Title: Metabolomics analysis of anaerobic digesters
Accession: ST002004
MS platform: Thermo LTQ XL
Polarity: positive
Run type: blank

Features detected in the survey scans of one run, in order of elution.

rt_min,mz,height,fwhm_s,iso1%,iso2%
18.13,158.996,2.1e5,40,-,-
18.13,242.087,1.3e4,20,-,-
18.13,114.091,1.3e4,9,-,-
18.13,193.142,8.3e3,8,-,-
18.14,69.045,5.4e3,9,-,-
18.16,117.113,1.3e4,13,-,-
18.16,195.122,1.1e4,47,-,-
18.16,358.367,9.3e3,9,-,-
18.16,358.012,8.3e3,22,-,-
18.17,199.039,1.2e5,94,-,-
18.17,81.987,3.8e4,13,-,-
18.17,206.991,1.5e4,21,-,-
18.17,131.162,1.1e4,10,-,-
18.17,301.983,5.8e3,6,-,-
18.19,191.022,9.3e3,20,-,-
18.19,164.096,7.7e3,18,-,-
18.19,274.273,7.3e3,21,-,-
18.19,202.027,6.0e3,5,-,-
18.20,164.106,3.9e4,5,-,-
18.22,165.109,2.2e5,4,5,4
18.22,196.952,1.7e5,61,-,-
18.22,98.975,1.7e4,19,-,-
18.22,185.021,8.3e3,8,-,-
18.22,200.105,5.0e3,7,-,-
18.23,107.055,6.9e3,7,-,-
18.23,365.157,5.6e3,6,-,-
18.25,81.987,3.1e4,5,-,-
18.25,330.336,1.0e4,28,-,-
18.26,200.020,1.8e4,13,-,-
18.26,325.071,1.4e4,18,-,-
18.26,409.183,8.5e3,6,-,-
18.28,202.018,8.9e3,19,-,-
18.29,77.071,1.8e4,20,-,-
18.29,199.180,1.3e4,22,-,-
18.29,83.060,9.8e3,17,-,-
18.29,241.528,7.7e3,9,-,-
18.29,143.994,6.3e3,6,-,-
18.31,220.021,1.2e4,26,-,-
18.31,158.985,1.1e4,27,-,-
18.31,198.950,1.1e4,24,-,-
